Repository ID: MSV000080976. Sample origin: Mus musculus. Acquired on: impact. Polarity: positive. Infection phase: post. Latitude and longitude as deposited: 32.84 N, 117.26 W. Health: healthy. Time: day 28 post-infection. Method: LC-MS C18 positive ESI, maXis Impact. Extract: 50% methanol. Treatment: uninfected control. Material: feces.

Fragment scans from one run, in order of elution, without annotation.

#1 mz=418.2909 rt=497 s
97.0684 210
106.0689 999
109.0686 212
121.1044 65
123.0842 63
130.0700 85
149.1373 61
366.2820 93
384.2930 907
385.2917 323
397.3480 86
398.3484 82
415.3588 94
416.3630 66

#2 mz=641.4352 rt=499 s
99.0851 405
115.0782 374
117.0602 300
117.0946 764
175.1339 466
233.1770 396
389.2156 410
389.2536 535
447.2971 354
542.2575 291
563.3361 470
612.4156 999
612.9189 656
613.4257 593

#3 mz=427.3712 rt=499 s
135.1190 58
137.0994 61
149.0972 80
163.1145 139
165.0935 999
166.0974 86
177.0937 83
179.1115 51
191.1089 79
203.1078 95
205.1235 166
217.1258 53
231.1451 51
247.0949 53

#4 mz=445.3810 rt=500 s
95.0897 76
97.0684 71
109.0667 67
109.1038 79
149.0992 118
163.1148 112
165.0938 999
166.0988 118
177.0931 154
191.1087 129
203.1069 111
205.1245 195
219.1395 76
231.1400 96

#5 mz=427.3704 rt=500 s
81.0753 43
149.0992 138
163.1139 86
165.0941 999
166.0959 101
175.1142 50
177.0942 169
179.1105 44
189.0920 55
191.1089 148
203.1112 73
205.1246 154
219.1406 45
231.1403 41

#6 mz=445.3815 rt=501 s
135.1189 62
149.0994 159
163.1115 70
165.0577 58
165.0939 999
166.0968 129
175.1128 70
177.0950 151
179.1110 58
191.1099 135
203.1070 101
205.1255 166
231.1384 106
427.3587 124

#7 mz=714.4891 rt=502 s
87.0480 443
99.0844 307
103.0420 275
108.0896 523
115.0765 215
117.0937 952
157.1259 610
175.1367 999
186.1265 296
233.1781 336
419.2257 315
535.3091 287
593.3562 243
709.4377 320

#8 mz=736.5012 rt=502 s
99.0834 302
108.0900 279
117.0942 999
131.0758 221
157.1085 391
175.1353 700
186.1257 459
233.1795 312
371.2470 285
389.2516 250
447.2987 268
467.3112 263
695.4104 221
707.9736 258

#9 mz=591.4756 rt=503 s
87.0500 235
99.0831 199
108.0900 312
115.0782 133
117.0941 331
133.0873 161
157.1261 233
175.1375 325
176.1347 147
293.2110 999
321.2419 650
533.2533 163
554.3699 138
589.3987 180

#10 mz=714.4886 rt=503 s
87.0478 436
99.0838 406
103.0423 344
115.0802 315
117.0945 999
157.1264 563
175.1358 667
233.1750 393
313.1952 267
331.2092 263
389.2538 304
505.3369 351
685.4616 394
685.9626 403

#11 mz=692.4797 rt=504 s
87.0481 362
99.0833 352
108.0901 999
117.0949 845
137.1109 241
157.1234 375
175.1366 694
233.1755 282
389.2556 273
433.2454 273
505.3362 302
607.3573 217
663.4457 237
663.9583 308

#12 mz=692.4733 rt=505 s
87.0490 609
108.0894 505
115.0796 360
117.0945 999
157.1276 515
175.1365 819
375.1996 697
389.2539 360
433.2425 486
491.2893 303
607.3655 333
663.4513 446
663.9426 407
665.4070 339

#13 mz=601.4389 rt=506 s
99.0830 232
117.0943 883
157.1265 252
175.1358 609
233.1746 355
313.2010 363
331.2037 330
389.2524 999
390.2522 295
447.2935 849
448.2994 224
505.3358 572
563.3757 341
599.4256 206

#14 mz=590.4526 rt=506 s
87.0488 787
99.0818 373
108.0901 399
117.0937 939
133.0890 279
137.1125 314
157.1235 277
175.1357 439
293.2102 495
321.2422 433
587.0486 999
587.3850 845
587.7211 262
588.3872 335

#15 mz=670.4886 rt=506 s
87.0471 495
108.0893 671
115.0767 187
117.0940 999
131.0730 258
133.0891 357
137.1105 350
157.1250 556
175.1347 649
233.1786 290
389.2550 209
615.7363 225
667.3958 179
667.4824 266

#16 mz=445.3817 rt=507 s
137.0994 69
149.0995 64
151.0786 999
152.0839 58
163.1149 70
165.0937 838
166.0955 79
175.1154 54
177.0929 161
191.1100 210
203.1104 50
205.1250 194
219.1402 83
400.3332 50

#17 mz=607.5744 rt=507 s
109.1046 95
123.1201 94
135.1199 133
149.1353 123
163.1512 113
189.1658 136
203.1819 138
205.1971 104
217.1986 93
243.2135 89
257.2281 110
285.2597 119
369.3523 999
370.3554 303

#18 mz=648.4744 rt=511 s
87.0478 579
99.0836 766
108.0899 717
115.0787 708
117.0935 999
133.0896 397
157.1253 641
175.1375 932
233.1781 445
291.2172 288
337.2356 717
612.4250 450
612.9166 542
645.4667 925

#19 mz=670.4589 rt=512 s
117.0939 999
157.1056 378
175.1374 583
389.2181 447
447.2613 433
447.2932 335
610.0793 543
610.4077 617
610.7392 402
621.3784 289
641.4299 985
641.9350 672
642.4402 294
651.4196 327

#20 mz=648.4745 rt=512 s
87.0498 124
99.0846 115
108.0906 198
115.0790 120
117.0944 291
133.0889 100
157.1251 141
175.1352 196
333.2405 155
337.2368 999
338.2424 99
612.4264 106
645.4709 175
646.4784 105

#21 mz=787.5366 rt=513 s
81.0361 163
87.0477 213
99.0848 324
108.0907 325
115.0776 263
117.0941 735
157.1060 425
157.1257 445
175.1362 999
186.1255 278
233.1766 573
389.2484 224
391.1942 180
447.2924 296

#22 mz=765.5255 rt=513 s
87.0488 267
99.0844 247
108.0883 327
115.0788 295
117.0937 999
157.1250 456
175.1365 703
233.1787 448
389.2525 402
405.2111 230
447.2975 292
505.3310 208
695.4137 283
763.5402 239

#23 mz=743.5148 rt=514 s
87.0481 453
99.0833 372
108.0898 728
115.0785 506
117.0944 999
137.1114 291
157.1268 592
175.1350 902
233.1776 382
313.2013 264
389.2519 401
419.2275 301
447.2944 338
477.2688 239

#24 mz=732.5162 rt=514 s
99.0838 347
103.0429 444
108.0898 325
117.0943 999
157.1265 382
175.1360 565
233.1787 367
419.2285 325
477.2717 394
535.3077 384
593.3486 450
651.3922 415
709.4358 430
729.4830 345

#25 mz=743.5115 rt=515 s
99.0839 282
103.0425 275
115.0789 326
117.0946 999
157.1236 302
175.1367 598
233.1773 498
361.1858 238
389.2500 344
447.2924 388
477.2682 277
593.3521 248
709.4332 230
714.4814 281

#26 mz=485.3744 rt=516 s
482.3697 67
483.3452 999

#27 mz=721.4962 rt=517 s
87.0486 402
99.0849 406
108.0906 542
115.0783 415
117.0950 999
157.1254 469
175.1370 964
184.0743 383
186.1289 294
233.1755 336
433.2433 277
549.3224 249
665.4039 292
718.4719 243

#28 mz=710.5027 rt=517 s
103.0432 696
115.0785 413
117.0948 999
133.0900 391
161.0833 384
175.1367 666
375.1997 552
433.2449 694
491.2842 819
549.3259 718
550.3318 338
607.3677 782
665.4075 778
707.4748 712

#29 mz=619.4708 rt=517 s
87.0477 443
99.0844 327
108.0895 481
115.0780 371
117.0947 999
133.0898 327
157.1250 643
175.1364 620
233.1767 242
455.9837 229
477.9887 416
540.0084 811
558.0209 330
617.4293 267

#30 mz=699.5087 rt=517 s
87.0495 422
99.0835 422
108.0900 528
115.0791 328
117.0947 999
137.1086 304
157.1251 462
175.1365 561
233.1798 290
639.4215 223
639.7637 253
640.0992 176
697.0916 193
697.4188 261

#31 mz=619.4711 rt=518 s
87.0480 460
99.0838 348
108.0890 371
115.0792 290
117.0945 816
137.1097 242
157.1241 267
175.1353 511
233.1759 253
415.9774 236
477.9851 322
540.0084 999
558.0164 493
617.4393 224

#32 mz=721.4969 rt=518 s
87.0477 710
99.0829 372
108.0900 441
115.0778 466
117.0950 999
157.1271 328
175.1358 952
184.0766 362
233.1755 383
405.2436 304
433.2447 330
718.4582 417
719.4799 389
719.5251 320

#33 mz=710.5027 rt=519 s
87.0488 405
103.0410 484
117.0949 999
157.1238 397
175.1364 801
375.2030 500
433.2420 601
491.2818 633
549.3218 552
607.3711 443
654.0961 395
665.4061 757
707.4657 751
707.9747 489

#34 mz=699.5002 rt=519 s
108.0901 773
115.0786 586
117.0958 999
175.1360 664
233.1738 386
447.2904 443
505.3265 394
639.4244 449
639.7554 505
670.4668 362
671.4547 337
697.0798 537
697.4254 569
697.7501 699

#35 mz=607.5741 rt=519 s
117.0958 100
135.1210 72
149.1351 98
189.1661 80
203.1815 80
367.3342 106
369.3530 383
370.3554 87
385.3484 204
386.3502 78
403.3593 227
481.2635 70
605.3829 67
606.0620 999

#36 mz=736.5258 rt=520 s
108.0898 453
115.0798 453
117.0950 999
175.1351 539
233.1769 556
380.2466 594
389.2568 444
409.2674 520
438.2901 615
447.2941 467
467.3117 545
496.3325 684
505.3397 559
699.4696 484

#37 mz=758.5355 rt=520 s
108.0881 321
115.0793 497
117.0949 999
133.0898 307
157.1265 343
175.1356 689
389.2515 374
447.2847 321
623.4034 340
698.4567 301
698.7976 393
699.1152 310
702.7991 296
756.8071 315

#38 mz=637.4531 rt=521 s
99.0849 99
115.0793 153
117.0951 223
175.1370 138
331.2118 99
389.2594 119
403.2314 155
447.2916 140
461.2751 161
505.3327 110
519.3146 126
634.4331 101
635.4110 999
635.7462 781

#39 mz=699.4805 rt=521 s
87.0489 446
99.0846 427
117.0941 940
175.1360 676
233.1774 418
389.2200 381
389.2522 537
447.2968 521
505.3035 428
593.3927 366
651.4308 334
670.4561 999
670.9472 484
697.4167 352

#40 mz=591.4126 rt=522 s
117.0945 999
133.0895 471
157.1255 393
175.1361 614
177.1187 411
313.1995 428
352.2503 516
389.2520 569
393.2158 406
437.2365 589
440.2731 511
447.2946 641
495.2832 423
553.3159 598

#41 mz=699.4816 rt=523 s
115.0783 432
117.0949 999
157.1259 548
175.1352 442
233.1783 345
371.2383 349
389.2437 407
447.2586 590
447.2903 436
535.3430 347
639.7509 343
670.4605 617
670.9565 507
697.4183 399

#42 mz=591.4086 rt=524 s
87.0488 603
99.0844 718
115.0830 453
117.0940 918
121.1052 507
133.0901 526
175.1351 999
313.2004 407
334.2427 649
389.2496 626
447.2914 603
505.3342 569
588.3777 449
589.3802 645

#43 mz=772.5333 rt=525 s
87.0482 448
99.0841 375
103.0420 228
108.0890 540
115.0787 280
117.0932 999
137.1111 289
157.1257 490
175.1354 587
186.1268 207
233.1753 323
361.1807 207
389.2519 264
447.2914 280

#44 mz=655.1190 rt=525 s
87.0494 395
89.0625 369
115.0766 417
117.0938 999
133.0896 523
175.1364 613
177.1145 428
233.1757 316
389.2495 488
505.3345 360
595.3988 644
595.7336 488
653.0592 918
653.4034 680

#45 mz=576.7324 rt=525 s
115.0761 436
117.0945 999
157.1216 372
175.1398 632
177.1133 662
349.1851 397
371.2372 521
389.2542 717
393.2067 427
407.2258 495
447.2886 764
557.4653 401
563.3686 372
573.4293 572

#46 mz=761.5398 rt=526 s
103.0434 560
117.0950 682
157.1245 555
175.1360 657
419.2281 771
477.2702 678
535.3052 545
593.3475 529
651.3896 670
709.4344 694
758.4976 999
759.0082 933
759.5186 868
759.8524 788

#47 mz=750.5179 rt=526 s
87.0480 161
99.0834 120
108.0901 161
117.0944 232
157.1242 136
175.1347 185
233.1765 112
389.2518 113
447.2938 102
747.4859 791
747.8197 999
748.1536 684
748.4872 536
748.8216 130

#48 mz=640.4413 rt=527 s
89.0663 302
99.0836 323
115.0789 412
117.0951 999
133.0916 554
175.1351 828
349.1819 296
389.2540 414
447.2951 418
481.2574 347
637.3973 374
637.7285 441
638.3887 501
638.7162 424

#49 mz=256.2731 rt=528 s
67.0600 113
70.0706 486
83.0883 316
84.0855 999
97.1041 241
98.0976 157
126.1337 181
224.2391 109
238.2552 580
239.2568 109

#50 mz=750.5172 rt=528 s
87.0480 73
108.0889 97
115.0785 111
117.0941 89
157.1214 70
175.1359 132
233.1755 109
389.2542 71
721.4929 75
747.4858 654
747.8187 999
748.1513 582
748.4914 227
748.8204 141

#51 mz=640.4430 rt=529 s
87.0483 758
89.0646 704
99.0837 580
115.0785 492
117.0944 999
133.0883 713
144.0804 397
389.2490 592
505.3400 401
525.2889 456
583.3319 434
637.7359 439
638.3840 459
638.7159 485

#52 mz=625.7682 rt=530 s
87.0487 144
89.0637 172
99.0840 165
115.0794 222
117.0948 390
157.1246 141
177.1150 191
233.1782 143
389.2543 230
447.2927 137
540.0038 144
622.0277 834
623.0327 999
624.0397 190

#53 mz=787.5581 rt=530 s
87.0469 217
99.0840 341
108.0894 215
115.0784 414
117.0950 999
137.1100 264
157.1244 581
175.1358 641
186.1249 211
233.1777 376
313.2046 212
447.2917 312
681.4344 215
732.8153 310

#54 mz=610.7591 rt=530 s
87.0467 999
99.0849 540
115.0769 664
117.0946 787
133.0907 991
157.1246 542
175.1340 745
331.2108 620
389.2564 657
447.2949 778
505.3329 548
553.3120 462
563.3684 657
608.0462 535

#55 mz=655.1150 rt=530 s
87.0477 253
99.0850 369
115.0786 343
117.0951 999
157.1247 480
175.1356 993
233.1759 322
313.1993 422
389.2531 781
447.2949 875
505.3346 749
563.3773 571
621.4233 382
653.3995 313

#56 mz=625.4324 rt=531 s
115.0788 41
117.0950 64
133.0892 29
175.1370 37
389.2548 31
447.2955 59
475.9985 31
477.9897 40
481.2686 35
505.3352 38
540.0057 104
558.0177 44
622.0287 999
623.0317 258

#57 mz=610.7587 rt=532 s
87.0484 578
99.0855 657
115.0794 586
117.0941 999
133.0887 552
175.1355 705
233.1769 535
389.2527 733
437.2400 806
447.2975 793
495.2812 481
505.3331 741
608.0436 490
609.0213 496

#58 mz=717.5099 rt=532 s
115.0787 359
117.0585 716
117.0947 999
157.1245 570
175.1369 659
233.1800 536
389.2156 767
447.2578 683
505.2991 866
563.3390 599
621.3867 718
679.4263 954
680.4211 356
714.4793 547

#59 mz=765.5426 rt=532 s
87.0478 291
99.0842 399
108.0914 291
115.0793 538
117.0950 999
133.0891 341
157.1213 373
175.1349 638
233.1777 445
313.2003 277
447.2960 418
637.4134 278
695.4611 295
762.4969 376

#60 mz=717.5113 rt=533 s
99.0838 428
108.0892 419
117.0583 679
117.0949 999
157.1248 586
175.1360 464
389.2148 567
447.2559 821
447.2957 415
505.3033 674
563.3404 720
621.3802 568
679.4323 535
680.4270 394

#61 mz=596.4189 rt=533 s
87.0471 620
99.0847 389
115.0803 449
117.0936 999
133.0891 936
157.1248 409
175.1348 530
389.2488 483
393.2110 451
447.2961 638
451.2560 392
505.3348 589
563.3663 382
567.3364 550

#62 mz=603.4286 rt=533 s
117.0955 344
133.0885 226
157.1254 258
175.1367 262
313.2015 232
389.2518 341
393.2105 292
447.2927 399
505.3334 247
563.3796 239
600.7190 999
601.0543 951
601.3865 517
601.7170 234

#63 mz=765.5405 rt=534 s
87.0482 857
99.0850 700
108.0893 456
115.0789 661
117.0939 999
175.1355 608
186.1267 446
233.1767 671
389.2558 456
447.2933 522
505.3373 377
579.3741 461
762.1653 580
762.4844 362

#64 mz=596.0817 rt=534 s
87.0484 999
99.0835 678
115.0786 501
117.0943 961
133.0900 753
157.1266 400
175.1363 714
389.2490 952
393.2083 510
447.2936 535
451.2492 385
505.3334 551
509.2983 618
567.3391 423

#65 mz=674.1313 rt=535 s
117.0943 129
133.0882 82
175.1367 62
177.1141 74
389.2490 59
614.7495 78
615.0748 78
641.4311 55
670.4572 566
670.9599 999
671.4603 489
671.9615 174
672.4125 89
672.4370 95

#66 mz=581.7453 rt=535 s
99.0838 656
117.0952 999
133.0892 887
157.1249 614
175.1336 504
233.1793 726
313.2008 729
349.1859 592
389.2517 658
407.2251 524
447.2926 748
465.2659 531
523.3090 641
579.3674 524

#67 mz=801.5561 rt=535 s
87.0491 328
99.0837 305
108.0895 583
115.0788 380
117.0944 999
137.1106 311
157.1078 237
157.1256 523
166.1311 235
175.1369 694
186.1274 224
233.1760 623
389.2513 267
477.2680 254

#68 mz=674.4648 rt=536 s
87.0488 109
99.0836 113
117.0945 237
133.0890 102
175.1361 116
233.1784 89
615.0796 113
641.4355 89
670.9582 999
671.4589 674
671.9589 169
672.4067 172
672.7408 142
672.9304 82

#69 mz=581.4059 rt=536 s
99.0848 138
115.0807 132
117.0940 516
133.0906 229
157.1263 126
175.1355 242
299.1421 999
349.1849 165
389.2519 298
407.2302 205
447.2950 196
465.2640 169
505.3322 138
523.3084 191

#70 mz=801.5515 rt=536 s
99.0840 501
103.0424 333
108.0912 333
115.0788 378
117.0946 802
157.1260 623
175.1361 999
186.1286 412
233.1783 389
389.2522 400
447.2915 411
505.3324 383
563.3703 319
767.4753 339

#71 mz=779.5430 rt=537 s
87.0472 294
99.0837 239
103.0428 233
108.0893 705
115.0786 535
117.0941 999
137.1104 291
157.1246 460
166.1300 280
175.1364 868
233.1762 490
389.2519 256
447.2932 329
549.3268 242

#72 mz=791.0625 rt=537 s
103.0424 340
108.0899 315
117.0949 695
175.1362 592
419.2259 497
477.2696 390
535.3094 433
593.3505 336
651.3928 639
709.4346 571
767.4828 411
787.5244 862
788.0283 999
788.5346 468

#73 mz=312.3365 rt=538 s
88.0798 999
116.1109 117
121.0341 241
151.0394 129

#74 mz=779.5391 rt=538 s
87.0481 273
99.0842 419
108.0900 422
115.0785 482
117.0933 999
157.1263 569
175.1360 747
186.1276 443
233.1776 373
389.2525 323
447.2925 395
665.4171 296
723.4552 276
750.5081 272

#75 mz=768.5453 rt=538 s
103.0423 122
117.0944 285
157.1261 139
161.0844 118
175.1359 210
433.2431 143
491.2817 150
549.3281 171
607.3685 176
665.4072 159
765.5175 442
766.0186 358
766.5142 230
766.8325 999

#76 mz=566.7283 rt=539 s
89.0632 546
117.0943 999
133.0889 501
175.1350 870
282.2762 582
298.2793 494
305.1529 442
310.3122 498
331.2085 457
363.2010 630
377.2187 442
389.2504 826
447.2906 700
505.3335 667

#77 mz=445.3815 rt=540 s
164.0861 98
165.0940 999
166.0990 97
175.1155 44
177.0927 81
187.1121 41
189.0927 62
191.1080 60
203.1091 79
205.1272 198
231.1382 44
427.3560 94
428.3642 269
429.3700 85

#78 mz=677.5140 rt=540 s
87.0483 92
99.0845 65
108.0896 94
115.0790 107
117.0949 162
133.0903 44
157.1258 117
175.1364 125
233.1773 80
674.1069 635
674.4422 999
674.7772 664
675.1133 366
675.4476 101

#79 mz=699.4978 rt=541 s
99.0850 327
117.0946 999
133.0901 327
157.1076 466
175.1364 848
233.1757 495
313.2015 374
389.2513 662
447.2943 820
448.2998 335
505.3351 681
563.3759 733
621.4164 407
679.4603 371

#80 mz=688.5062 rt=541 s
99.0844 244
117.0946 862
175.1353 578
233.1770 347
313.2003 295
331.2115 258
371.2393 232
389.2524 925
447.2942 999
448.2984 245
505.3365 794
563.3784 699
621.4194 559
679.4625 343

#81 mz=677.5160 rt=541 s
87.0480 155
99.0845 206
108.0891 253
115.0785 278
117.0946 499
137.1103 100
157.1254 161
175.1356 374
233.1780 138
674.1074 722
674.4426 999
674.7737 621
675.1111 315
675.4479 134

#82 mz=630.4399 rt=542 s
87.0487 521
99.0836 514
117.0940 999
133.0894 425
157.1260 418
175.1365 585
437.2396 577
447.2876 589
495.2797 416
505.3354 453
553.3248 565
611.3606 602
628.4039 582
628.6529 454

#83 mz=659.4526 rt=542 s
99.0849 886
115.0804 512
117.0950 999
133.0887 663
157.1077 515
157.1254 543
175.1373 773
233.1792 501
389.2527 799
447.2949 823
505.3341 463
563.3829 484
604.7453 454
657.7344 585

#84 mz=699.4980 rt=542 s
87.0478 314
89.0651 353
99.0845 365
117.0934 999
133.0890 522
157.1258 406
175.1371 777
233.1772 432
313.1983 409
389.2529 693
447.2919 663
505.3383 589
563.3776 387
638.7659 299

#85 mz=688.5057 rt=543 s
87.0488 275
115.0789 409
117.0948 908
175.1352 748
233.1779 323
313.1985 280
331.2099 294
389.2525 839
447.2955 999
448.2972 274
505.3350 779
563.3785 573
621.4194 516
679.4543 343

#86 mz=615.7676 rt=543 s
87.0482 471
99.0847 441
117.0943 607
133.0879 452
175.1341 448
285.0099 543
355.0725 654
356.0756 847
357.0666 999
373.1013 413
389.2505 554
447.2933 421
451.2506 506
505.3344 420

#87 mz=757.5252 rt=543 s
99.0847 496
117.0941 999
157.1243 421
175.1350 962
186.1281 303
233.1773 567
331.2127 355
389.2509 526
447.2943 459
535.3456 405
563.3748 401
651.4270 358
709.4692 433
728.5019 319

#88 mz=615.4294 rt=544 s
87.0485 366
117.0951 590
133.0893 349
175.1363 418
223.0658 512
224.0653 356
285.0118 422
286.0143 354
299.0670 353
355.0714 952
356.0718 868
357.0702 999
389.2509 355
447.2942 495

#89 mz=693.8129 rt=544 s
99.0848 572
115.0788 507
117.0946 999
133.0895 678
157.1246 364
175.1354 500
177.1158 505
233.1772 436
389.2517 359
447.2885 364
505.3374 483
621.4158 338
634.0975 467
634.4368 338

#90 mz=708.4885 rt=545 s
87.0488 228
99.0840 194
117.0943 261
133.0895 316
157.1257 186
175.1356 323
177.1152 218
648.7695 208
649.1061 371
670.4567 226
670.9611 197
705.4526 202
706.4706 999
706.9731 982

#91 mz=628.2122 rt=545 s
117.0945 253
223.0654 628
225.0468 265
285.0118 419
299.0644 660
355.0725 999
356.0722 374
357.0688 200
359.0304 259
371.1040 204
624.7383 560
625.0707 821
625.4076 756
625.7385 260
